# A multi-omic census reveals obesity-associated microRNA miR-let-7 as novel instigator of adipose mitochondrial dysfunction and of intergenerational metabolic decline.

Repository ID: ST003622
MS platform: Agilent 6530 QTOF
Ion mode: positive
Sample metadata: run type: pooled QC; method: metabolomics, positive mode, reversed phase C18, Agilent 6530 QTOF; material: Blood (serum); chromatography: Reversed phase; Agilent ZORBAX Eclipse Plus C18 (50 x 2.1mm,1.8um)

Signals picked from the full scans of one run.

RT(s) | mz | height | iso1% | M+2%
468 | 517.374 | 8.9e2 | - | -
468 | 716.128 | 8.5e2 | - | -
468 | 776.574 | 8.1e2 | - | -
468 | 332.211 | 7.7e2 | - | -
468 | 357.245 | 6.8e2 | - | -
468 | 337.310 | 6.1e2 | - | -
468 | 118.121 | 5.9e2 | - | -
468 | 363.311 | 1.6e3 | - | -
468 | 381.341 | 1.4e3 | - | -
468 | 195.126 | 1.2e3 | - | -
468 | 332.331 | 1.0e3 | - | -
468 | 328.381 | 8.7e2 | - | -
468 | 131.162 | 8.5e2 | - | -
468 | 445.289 | 7.4e2 | - | -
468 | 151.098 | 7.2e2 | - | -
468 | 356.351 | 6.0e2 | - | -
469 | 425.360 | 1.5e3 | - | -
469 | 471.273 | 1.1e3 | - | -
469 | 430.318 | 1.1e3 | - | -
469 | 329.192 | 1.0e3 | - | -
469 | 332.203 | 7.1e2 | - | -
469 | 732.546 | 1.5e3 | - | -
469 | 590.430 | 8.9e2 | - | -
469 | 173.079 | 8.0e2 | - | -
469 | 664.442 | 7.6e2 | - | -
470 | 436.187 | 1.9e3 | - | -
470 | 239.152 | 1.1e3 | - | -
470 | 331.205 | 1.1e3 | - | -
470 | 426.309 | 8.7e2 | - | -
470 | 637.457 | 8.0e2 | - | -
470 | 108.080 | 6.9e2 | - | -
471 | 688.521 | 2.6e3 | - | -
471 | 122.093 | 2.3e3 | - | -
471 | 319.282 | 1.1e3 | - | -
471 | 243.942 | 7.2e2 | - | -
471 | 397.242 | 5.8e2 | - | -
471 | 413.235 | 1.4e3 | - | -
471 | 273.167 | 1.2e3 | - | -
471 | 693.480 | 9.4e2 | - | -
471 | 401.268 | 7.3e2 | - | -
